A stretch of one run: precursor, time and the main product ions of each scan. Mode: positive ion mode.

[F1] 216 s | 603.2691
415.164 ... 9999
263.081 ... 5722
245.070 ... 4189
227.059 ... 2602
416.169 ... 1957
264.087 ... 605
246.074 ... 461
417.171 ... 403
433.174 ... 398
228.062 ... 323
281.089 ... 296
419.165 ... 276

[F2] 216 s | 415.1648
245.071 ... 9999
263.081 ... 8651
227.058 ... 6118
209.050 ... 2278
246.073 ... 1129
171.033 ... 1030
415.167 ... 904
264.086 ... 738
413.258 ... 559
228.060 ... 484
281.089 ... 471
231.041 ... 351
362.094 ... 316
263.026 ... 310

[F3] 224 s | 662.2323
295.097 ... 9999
267.102 ... 2134
296.100 ... 1798
313.107 ... 1175
268.106 ... 348
249.092 ... 301
285.114 ... 289
297.102 ... 274
253.087 ... 270
314.113 ... 202

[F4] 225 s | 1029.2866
699.176 ... 9999
387.077 ... 9311
700.176 ... 3867
369.066 ... 3073
388.079 ... 2270
701.183 ... 1017
375.080 ... 627
353.104 ... 528
389.079 ... 495
344.084 ... 429
370.058 ... 288
703.177 ... 288
698.160 ... 270
600.138 ... 237

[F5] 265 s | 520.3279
520.329 ... 9999
517.310 ... 889
420.273 ... 787
518.320 ... 710
309.130 ... 698
165.091 ... 650
307.125 ... 644
289.077 ... 626
193.085 ... 590
283.090 ... 561
292.110 ... 561
518.262 ... 554
161.095 ... 543
293.173 ... 495

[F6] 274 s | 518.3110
518.311 ... 9999
400.247 ... 815
501.288 ... 707
516.290 ... 702
516.429 ... 641
291.194 ... 618
367.182 ... 468
382.202 ... 449
148.044 ... 426
515.392 ... 421
149.061 ... 407
385.191 ... 403
418.254 ... 403
419.271 ... 403

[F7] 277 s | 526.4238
526.420 ... 9999
331.080 ... 3442
467.387 ... 959
524.399 ... 959
524.363 ... 939
145.096 ... 919
114.090 ... 879
216.209 ... 829
199.180 ... 799
237.116 ... 659
140.142 ... 614
209.077 ... 579
332.084 ... 500
86.091 ... 449

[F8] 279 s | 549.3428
300.183 ... 9999
299.176 ... 4340
549.347 ... 3762
301.184 ... 2490
425.267 ... 1658
424.261 ... 1562
547.357 ... 895
223.133 ... 570
427.262 ... 518
338.112 ... 513
275.205 ... 489
177.090 ... 461
426.275 ... 452
211.135 ... 424

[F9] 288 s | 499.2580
305.128 ... 9999
287.117 ... 6825
269.107 ... 4648
306.130 ... 1809
323.138 ... 1352
499.258 ... 1266
288.120 ... 1153
270.110 ... 828
251.095 ... 775
257.110 ... 412
231.090 ... 337
307.130 ... 294
267.123 ... 256

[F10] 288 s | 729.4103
499.258 ... 9999
305.128 ... 4650
500.262 ... 2573
287.118 ... 1898
269.106 ... 1113
306.132 ... 595
323.138 ... 431
501.265 ... 402
517.266 ... 394
288.120 ... 265

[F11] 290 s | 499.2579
305.128 ... 9999
287.117 ... 6410
269.106 ... 5883
251.094 ... 1842
499.252 ... 1463
306.131 ... 1056
323.133 ... 901
386.268 ... 803
195.098 ... 683
288.123 ... 678
404.270 ... 644
179.068 ... 562
123.041 ... 511
235.129 ... 459

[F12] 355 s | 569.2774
569.278 ... 9999
567.323 ... 946
197.075 ... 835
351.187 ... 798
567.259 ... 792
549.334 ... 643
122.060 ... 618
159.117 ... 618
181.084 ... 606
183.063 ... 563
154.090 ... 550
509.319 ... 544
209.076 ... 538
135.080 ... 532

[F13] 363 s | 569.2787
569.276 ... 9999
509.258 ... 1074
541.285 ... 859
567.343 ... 668
137.101 ... 549
181.084 ... 544
567.251 ... 487
161.132 ... 468
197.076 ... 468
311.149 ... 468
299.259 ... 453
139.075 ... 430
123.041 ... 425
237.116 ... 396

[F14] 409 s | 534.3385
534.336 ... 9999
197.077 ... 861
531.328 ... 712
139.076 ... 597
177.110 ... 563
255.119 ... 491
89.060 ... 481
267.120 ... 366

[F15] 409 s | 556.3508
553.282 ... 9999
556.350 ... 7353
554.283 ... 5356
523.268 ... 1361
524.278 ... 971
553.360 ... 773
535.273 ... 768
526.288 ... 689
495.272 ... 576
423.246 ... 519
203.187 ... 503
135.118 ... 491
253.138 ... 491
165.049 ... 485

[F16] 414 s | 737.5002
737.506 ... 9999
735.494 ... 591
323.152 ... 584
735.426 ... 553
341.214 ... 527

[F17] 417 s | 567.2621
567.260 ... 9999
565.247 ... 7968
539.264 ... 1152
523.277 ... 861
479.211 ... 756
325.166 ... 735
237.110 ... 729
123.042 ... 708
267.126 ... 687
565.339 ... 666
125.096 ... 632
239.095 ... 618
179.065 ... 611
297.129 ... 611

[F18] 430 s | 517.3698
517.371 ... 9999
343.221 ... 1050
237.110 ... 891
137.058 ... 850
123.043 ... 779
515.378 ... 676
515.328 ... 651
181.084 ... 615
123.081 ... 564
209.074 ... 497
465.192 ... 446
247.095 ... 435
133.096 ... 420
311.154 ... 420

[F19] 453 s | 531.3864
531.389 ... 9999
123.041 ... 1201
267.120 ... 535
529.309 ... 477
209.080 ... 472
175.112 ... 364
169.089 ... 342

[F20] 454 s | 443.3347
443.335 ... 9999
237.108 ... 446
181.084 ... 406
221.113 ... 326
121.105 ... 323
107.081 ... 293
441.216 ... 293
163.074 ... 289
193.088 ... 269
441.251 ... 269

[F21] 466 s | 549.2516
549.251 ... 9999
521.253 ... 4050
523.268 ... 2612
478.234 ... 1859
375.176 ... 1535
495.279 ... 1511
522.264 ... 1034
509.291 ... 946
421.240 ... 905
479.248 ... 897
493.261 ... 857
524.278 ... 800
461.205 ... 712
432.247 ... 679

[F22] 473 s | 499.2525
237.112 ... 9999
197.080 ... 5751
195.099 ... 5229
295.155 ... 5156
123.038 ... 4597
135.118 ... 3859
497.334 ... 3755
114.090 ... 3613
121.063 ... 3298
223.098 ... 3264
496.346 ... 3193
251.125 ... 3088
311.150 ... 2912
171.152 ... 2842

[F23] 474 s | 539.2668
539.268 ... 9999
537.263 ... 548
123.043 ... 532
235.132 ... 529
495.281 ... 431
480.255 ... 406
479.233 ... 390
183.061 ... 371
235.093 ... 358
537.382 ... 358
95.085 ... 314
137.057 ... 292
179.106 ... 285
510.222 ... 282

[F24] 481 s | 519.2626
519.261 ... 9999
363.174 ... 854
517.381 ... 465
493.267 ... 447
462.240 ... 354
251.046 ... 339
223.093 ... 289
205.123 ... 274
251.127 ... 236
450.267 ... 214
506.217 ... 209
111.082 ... 204
135.080 ... 204
307.109 ... 201

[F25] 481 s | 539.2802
497.280 ... 9999
498.285 ... 2315
441.214 ... 2075
237.113 ... 1218
179.065 ... 942
177.088 ... 856
537.253 ... 839
537.301 ... 649
193.084 ... 626
537.392 ... 621
255.119 ... 603
249.108 ... 598
80.947 ... 586
253.102 ... 580

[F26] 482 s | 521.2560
521.255 ... 9999
519.262 ... 3198
462.246 ... 352
493.258 ... 307
463.245 ... 204
449.268 ... 201
519.383 ... 130
506.245 ... 129
448.230 ... 120
433.204 ... 106
494.268 ... 103
264.136 ... 101
168.065 ... 87
478.238 ... 83

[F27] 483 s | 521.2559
521.255 ... 9999
519.263 ... 2058
462.244 ... 538
449.274 ... 526
493.261 ... 432
123.041 ... 230
450.274 ... 203
506.239 ... 187
463.237 ... 171
448.225 ... 143
174.035 ... 140
433.202 ... 135
494.264 ... 128
181.080 ... 109

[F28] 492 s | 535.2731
535.272 ... 9999
137.059 ... 361
507.278 ... 361
533.384 ... 348
363.173 ... 226
533.240 ... 211
508.279 ... 181
237.108 ... 179
477.266 ... 176
251.087 ... 172
417.298 ... 172

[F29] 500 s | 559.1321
559.131 ... 9999
237.108 ... 753
295.156 ... 629
164.919 ... 557
301.209 ... 557
123.042 ... 540
197.079 ... 523
223.094 ... 523
301.069 ... 476
557.297 ... 459
235.134 ... 451
123.081 ... 446
251.125 ... 446
137.058 ... 434

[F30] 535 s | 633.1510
633.151 ... 9999
123.041 ... 1157
237.113 ... 1109
137.058 ... 1011
329.156 ... 748
197.080 ... 713
181.087 ... 612
195.100 ... 577
357.071 ... 577
283.116 ... 567
235.130 ... 554
355.072 ... 475
358.067 ... 466
253.138 ... 463

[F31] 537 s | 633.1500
633.152 ... 9999
195.100 ... 1949
123.041 ... 1577
181.085 ... 1565
209.080 ... 1551
329.154 ... 1108
237.111 ... 1017
197.078 ... 900
357.068 ... 887
253.140 ... 828
295.152 ... 724
255.125 ... 659
137.057 ... 632
269.144 ... 632

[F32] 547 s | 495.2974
495.299 ... 9999
123.043 ... 2182
237.109 ... 1991
251.128 ... 1036
295.152 ... 964
181.082 ... 859
267.119 ... 810
293.139 ... 772
493.234 ... 724
184.891 ... 695
137.055 ... 681
211.095 ... 633
179.067 ... 614
253.106 ... 580

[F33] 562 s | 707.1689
707.169 ... 9999
181.085 ... 464
705.377 ... 454
123.041 ... 436
209.080 ... 411
237.110 ... 366
265.106 ... 315
197.078 ... 304
293.135 ... 304
137.057 ... 292
357.067 ... 281
193.086 ... 272
153.056 ... 267
300.065 ... 254

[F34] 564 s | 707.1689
707.170 ... 9999
237.109 ... 356
361.030 ... 342
299.067 ... 292
301.058 ... 278
357.067 ... 270
223.066 ... 249
356.082 ... 247
360.030 ... 238
359.028 ... 235
197.078 ... 230
367.167 ... 219
705.428 ... 210
311.151 ... 205

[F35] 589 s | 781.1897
781.186 ... 9999
123.043 ... 690
356.069 ... 541
355.074 ... 480
195.098 ... 439
255.121 ... 425
197.078 ... 424
237.109 ... 402
299.062 ... 370
177.091 ... 355
137.059 ... 333
301.067 ... 326
286.009 ... 322
293.138 ... 319

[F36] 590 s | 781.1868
781.188 ... 9999
355.074 ... 461
123.042 ... 398
356.073 ... 369
237.109 ... 351
197.078 ... 311
267.120 ... 246
193.083 ... 242
357.077 ... 227
323.144 ... 212
367.175 ... 210
371.101 ... 209
359.035 ... 198
311.148 ... 197

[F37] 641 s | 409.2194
237.111 ... 9999
179.067 ... 6952
409.220 ... 4958
123.041 ... 3086
351.173 ... 3054
179.103 ... 2873
223.093 ... 2798
407.202 ... 2467
349.163 ... 2198
277.140 ... 2012
181.084 ... 1980
195.101 ... 1961
293.137 ... 1936
251.123 ... 1867

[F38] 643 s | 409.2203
237.109 ... 9999
179.068 ... 5068
409.221 ... 4055
223.095 ... 3703
195.099 ... 3325
351.173 ... 3254
179.104 ... 2654
177.087 ... 2344
407.204 ... 2296
181.085 ... 2263
209.080 ... 2063
123.042 ... 1592
251.124 ... 1565
193.085 ... 1451

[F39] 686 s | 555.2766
237.111 ... 9999
123.042 ... 7231
181.082 ... 6376
195.101 ... 4772
253.139 ... 4528
137.057 ... 4118
553.297 ... 3928
253.103 ... 3820
553.276 ... 3701
325.159 ... 3667
209.076 ... 3249
552.637 ... 3220
295.150 ... 3149
158.964 ... 2932

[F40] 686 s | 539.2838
282.281 ... 9999
237.110 ... 2368
181.083 ... 2268
123.040 ... 2041
299.307 ... 1889
281.294 ... 1586
283.282 ... 1562
295.151 ... 1529
235.127 ... 1500
195.099 ... 1450
193.084 ... 1442
221.116 ... 1332
539.280 ... 1302
209.078 ... 1243

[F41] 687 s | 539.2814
282.280 ... 9999
237.110 ... 3930
123.042 ... 3674
283.283 ... 3078
195.099 ... 2481
299.305 ... 2340
295.151 ... 2079
537.261 ... 1943
235.128 ... 1940
281.296 ... 1765
193.082 ... 1754
537.298 ... 1501
181.083 ... 1455
251.126 ... 1316

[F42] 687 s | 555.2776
237.110 ... 9999
123.042 ... 8520
195.099 ... 5722
193.084 ... 5175
181.084 ... 4838
209.078 ... 4726
295.151 ... 4067
251.125 ... 3850
553.302 ... 3762
179.069 ... 3689
197.079 ... 3061
163.073 ... 2903
311.149 ... 2812
552.641 ... 2717

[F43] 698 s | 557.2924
123.042 ... 9999
237.111 ... 7104
195.100 ... 6044
181.083 ... 5873
158.962 ... 4855
197.079 ... 4611
137.057 ... 4575
311.147 ... 3772
251.122 ... 3340
555.330 ... 3078
193.085 ... 2942
235.131 ... 2851
557.293 ... 2851
295.151 ... 2842

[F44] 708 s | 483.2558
237.108 ... 9999
123.042 ... 6596
195.098 ... 5224
181.083 ... 4660
235.131 ... 4062
295.153 ... 3415
483.256 ... 3340
481.277 ... 3147
223.098 ... 2986
209.077 ... 2798
179.067 ... 2541
251.125 ... 2541
353.194 ... 2402
277.143 ... 2381

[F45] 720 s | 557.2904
195.098 ... 9999
237.109 ... 9789
181.083 ... 9545
123.042 ... 9350
295.152 ... 7738
197.080 ... 6977
158.963 ... 6601
216.923 ... 6078
235.130 ... 6000
251.125 ... 5756
90.979 ... 5673
555.280 ... 5527
557.293 ... 5497
311.144 ... 5234

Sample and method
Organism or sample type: Ceratotherium simum simum
MS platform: maXis
Preparation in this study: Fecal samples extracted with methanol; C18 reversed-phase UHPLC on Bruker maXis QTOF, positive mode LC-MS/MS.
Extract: methanol
Material: feces
Method: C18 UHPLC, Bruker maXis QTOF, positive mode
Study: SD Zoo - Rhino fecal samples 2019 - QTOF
